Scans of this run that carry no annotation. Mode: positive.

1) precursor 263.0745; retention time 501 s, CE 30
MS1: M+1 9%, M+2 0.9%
263.1394, 1;
263.0744, 100

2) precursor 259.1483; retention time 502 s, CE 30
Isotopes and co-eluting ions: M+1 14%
201.9831, 100;
174.1513, 77;
145.3099, 71;
144.6496, 72;
93.2705, 77;
83.1585, 76;
60.9469, 69

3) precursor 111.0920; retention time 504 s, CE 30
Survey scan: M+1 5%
111.0920, 100;
70.0654, 23

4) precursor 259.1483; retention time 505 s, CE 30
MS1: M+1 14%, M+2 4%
211.2674, 87;
204.2507, 90;
201.9872, 100;
201.9696, 99;
196.0490, 89;
147.9485, 85;
125.0061, 81;
115.0078, 80

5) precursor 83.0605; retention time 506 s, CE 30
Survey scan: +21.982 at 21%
83.0606, 100;
56.0499, 2

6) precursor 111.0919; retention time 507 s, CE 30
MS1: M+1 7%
111.0919, 100;
70.0653, 22

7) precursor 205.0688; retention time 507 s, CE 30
205.0704, 100;
193.1351, 2;
149.0224, 2;
72.0809, 43

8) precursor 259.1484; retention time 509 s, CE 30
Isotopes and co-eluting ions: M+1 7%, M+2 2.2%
200.9562, 100;
141.9370, 64;
119.1767, 68;
112.7030, 66;
68.2469, 67

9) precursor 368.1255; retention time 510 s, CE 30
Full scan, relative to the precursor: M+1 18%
368.1252, 100;
206.0722, 19;
205.0690, 19;
186.0462, 2;
185.0424, 2;
156.0779, 1;
92.0332, 1;
92.0275, 1

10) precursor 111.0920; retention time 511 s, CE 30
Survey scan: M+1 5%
111.0919, 100;
70.0653, 21

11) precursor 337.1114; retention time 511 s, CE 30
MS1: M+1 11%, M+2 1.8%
337.1112, 100;
205.0687, 3

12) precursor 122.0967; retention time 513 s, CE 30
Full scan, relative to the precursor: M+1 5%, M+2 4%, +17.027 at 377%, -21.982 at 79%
122.0967, 100;
79.0545, 1

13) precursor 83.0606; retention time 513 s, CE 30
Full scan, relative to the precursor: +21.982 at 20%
83.0606, 100;
56.0498, 2

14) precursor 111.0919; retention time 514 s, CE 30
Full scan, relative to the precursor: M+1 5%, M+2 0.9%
111.0920, 100;
70.0654, 22

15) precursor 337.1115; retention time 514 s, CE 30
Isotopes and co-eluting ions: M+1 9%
337.1113, 100;
280.0656, 1;
205.0683, 2

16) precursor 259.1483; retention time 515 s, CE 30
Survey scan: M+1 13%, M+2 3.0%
183.8091, 8;
118.0581, 7;
110.1169, 7;
97.0288, 100

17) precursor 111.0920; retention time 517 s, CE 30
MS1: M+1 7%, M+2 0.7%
111.0920, 100;
70.0653, 21

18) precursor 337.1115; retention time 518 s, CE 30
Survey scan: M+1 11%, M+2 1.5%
337.1113, 100;
205.0684, 1

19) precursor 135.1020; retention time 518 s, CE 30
72.4495, 100

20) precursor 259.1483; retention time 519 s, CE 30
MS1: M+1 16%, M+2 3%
200.7413, 25;
177.8586, 17;
98.5007, 18;
97.0286, 100;
93.7758, 16;
63.6982, 17;
63.3257, 18

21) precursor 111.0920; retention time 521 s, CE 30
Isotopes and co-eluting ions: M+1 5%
111.0920, 100;
70.0654, 21

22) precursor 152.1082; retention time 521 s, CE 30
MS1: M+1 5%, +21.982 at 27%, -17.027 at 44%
152.1082, 13;
135.0816, 100;
134.0753, 16;
107.0864, 4;
106.1026, 9;
89.0760, 37;
88.0698, 38;
87.0635, 13

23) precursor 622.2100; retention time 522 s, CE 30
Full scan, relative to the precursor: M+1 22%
280.0930, 100;
221.0193, 51;
104.1073, 32;
86.0966, 4

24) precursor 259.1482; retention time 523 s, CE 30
185.0773, 9;
184.0739, 6;
126.0035, 4;
125.0002, 13;
105.1107, 100;
104.1072, 66;
87.0999, 7;
86.0966, 4;
60.0811, 3

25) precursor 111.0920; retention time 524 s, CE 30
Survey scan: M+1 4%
111.0920, 100;
70.0654, 22

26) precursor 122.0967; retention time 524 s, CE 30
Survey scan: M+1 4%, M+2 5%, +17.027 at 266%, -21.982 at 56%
122.0968, 100;
79.0546, 1

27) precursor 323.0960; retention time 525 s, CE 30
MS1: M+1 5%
323.0957, 100;
305.0865, 1;
263.0743, 1;
203.0529, 1;
173.0425, 2;
123.0530, 1

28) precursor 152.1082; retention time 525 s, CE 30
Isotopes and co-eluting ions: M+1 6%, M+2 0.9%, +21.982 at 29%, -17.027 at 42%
152.1082, 14;
135.0816, 100;
134.0752, 15;
107.0868, 4;
106.1026, 10;
89.0760, 34;
88.0697, 38;
87.0634, 11

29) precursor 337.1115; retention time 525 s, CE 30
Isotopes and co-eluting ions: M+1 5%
337.1113, 100;
205.0687, 2;
175.0582, 1

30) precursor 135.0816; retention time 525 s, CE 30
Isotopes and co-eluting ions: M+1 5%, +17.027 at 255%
135.0816, 43;
107.0864, 4;
90.0600, 5;
89.0760, 100;
88.0697, 21;
87.0634, 3

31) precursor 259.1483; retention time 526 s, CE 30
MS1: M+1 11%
185.0778, 4;
184.0740, 4;
147.8192, 2;
126.0032, 3;
125.0002, 11;
105.1107, 100;
104.1072, 68;
97.0287, 3;
87.1000, 8;
86.0966, 5

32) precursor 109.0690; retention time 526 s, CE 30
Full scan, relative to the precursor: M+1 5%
109.0690, 6;
91.0584, 16;
63.0635, 100

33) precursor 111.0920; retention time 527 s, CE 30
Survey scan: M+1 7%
111.0920, 100;
70.0654, 22

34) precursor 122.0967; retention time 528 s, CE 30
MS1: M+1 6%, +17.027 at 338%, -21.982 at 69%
122.0968, 100;
79.0544, 1

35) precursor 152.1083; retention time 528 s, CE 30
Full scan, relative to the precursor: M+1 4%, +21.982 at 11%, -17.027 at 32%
152.1081, 14;
135.0816, 100;
134.0754, 17;
107.0865, 4;
106.1026, 9;
89.0760, 35;
88.0698, 38;
87.0635, 12

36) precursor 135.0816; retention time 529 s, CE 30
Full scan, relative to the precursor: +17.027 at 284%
135.0818, 33;
111.0475, 4;
89.0760, 100;
88.0697, 21;
82.1182, 4;
53.0102, 3

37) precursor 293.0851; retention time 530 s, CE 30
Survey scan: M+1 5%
293.1840, 1;
293.0852, 100

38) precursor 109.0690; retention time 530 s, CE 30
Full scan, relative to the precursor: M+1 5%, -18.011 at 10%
109.0686, 6;
91.0585, 16;
63.0636, 100

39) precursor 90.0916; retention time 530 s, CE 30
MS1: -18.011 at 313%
56.0518, 100

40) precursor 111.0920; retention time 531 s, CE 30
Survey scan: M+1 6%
111.0920, 100;
70.0654, 20

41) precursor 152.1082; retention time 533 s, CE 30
152.1078, 13;
135.0816, 100;
134.0742, 68;
107.0867, 4;
106.1028, 9;
106.0788, 46;
105.0742, 12;
89.0760, 35;
88.0704, 70;
87.0634, 45;
86.0578, 12

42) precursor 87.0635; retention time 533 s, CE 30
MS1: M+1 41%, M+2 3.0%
87.0635, 100;
70.0654, 7;
70.0288, 2;
59.0687, 51

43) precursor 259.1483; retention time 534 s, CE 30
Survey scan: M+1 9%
105.1108, 100;
104.1073, 31;
97.0286, 23;
84.8687, 14

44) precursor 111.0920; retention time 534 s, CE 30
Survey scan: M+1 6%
111.0920, 100;
70.0654, 23

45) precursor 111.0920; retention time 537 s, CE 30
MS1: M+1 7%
111.0919, 100;
70.0653, 21

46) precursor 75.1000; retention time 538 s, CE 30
75.0999, 100

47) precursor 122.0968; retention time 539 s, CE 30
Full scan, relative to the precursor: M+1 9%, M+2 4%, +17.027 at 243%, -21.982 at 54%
122.0968, 100;
79.0545, 1

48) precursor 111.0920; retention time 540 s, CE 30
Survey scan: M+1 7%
111.0919, 100;
70.0653, 21

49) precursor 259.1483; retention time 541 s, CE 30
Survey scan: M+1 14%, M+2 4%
247.8943, 57;
202.5497, 71;
128.2110, 62;
97.0414, 55;
97.0286, 100;
88.3382, 49;
72.4235, 57;
70.1904, 54;
54.3479, 49

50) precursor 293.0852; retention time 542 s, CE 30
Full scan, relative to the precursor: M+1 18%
293.0851, 100

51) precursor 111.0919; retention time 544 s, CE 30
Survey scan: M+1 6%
111.0919, 100;
70.0653, 22

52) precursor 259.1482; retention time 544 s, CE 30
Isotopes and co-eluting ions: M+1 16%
195.0748, 96;
188.0340, 59;
97.0286, 100

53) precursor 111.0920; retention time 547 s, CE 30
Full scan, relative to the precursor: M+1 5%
111.0920, 100;
70.0653, 21

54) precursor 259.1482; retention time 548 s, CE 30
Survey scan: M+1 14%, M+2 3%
212.5927, 56;
200.7342, 100;
182.0449, 58;
111.8371, 61;
110.1227, 74;
94.5527, 63;
63.9562, 62

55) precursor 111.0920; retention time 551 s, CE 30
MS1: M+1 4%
111.0920, 100;
70.0653, 24

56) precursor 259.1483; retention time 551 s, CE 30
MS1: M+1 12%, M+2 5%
201.2006, 100;
127.0752, 47;
117.8539, 50;
97.0285, 74;
51.9931, 47

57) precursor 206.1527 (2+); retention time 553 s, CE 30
242.1588, 1;
241.1566, 5;
206.1526, 100;
204.3024, 1;
184.1574, 3;
128.1072, 1;
84.0809, 6;
60.0813, 1;
58.0654, 2;
51.5387, 1;
51.5362, 1

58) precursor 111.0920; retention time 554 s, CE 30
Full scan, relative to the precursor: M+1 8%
111.0920, 100;
70.0654, 23

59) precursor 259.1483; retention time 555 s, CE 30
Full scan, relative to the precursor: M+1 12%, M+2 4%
197.0948, 100;
115.1538, 14;
108.0858, 14;
60.0597, 14

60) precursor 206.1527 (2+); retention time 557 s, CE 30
361.4370, 1;
270.2675, 1;
246.9796, 1;
241.1559, 7;
206.1526, 100;
184.1579, 2;
144.6980, 1;
128.1071, 1;
123.9250, 1;
116.3084, 1;
106.4241, 1;
87.8419, 1;
84.0809, 6;
75.7067, 1;
58.0655, 1;
55.2703, 1;
51.5365, 1

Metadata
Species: Homo sapiens
Mass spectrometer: Thermo Q Exactive Plus Orbitrap
Sample: method: HILIC, positive mode; time: time point 6; material: jejunum lumen supernatant; factor: Time point 6
Project: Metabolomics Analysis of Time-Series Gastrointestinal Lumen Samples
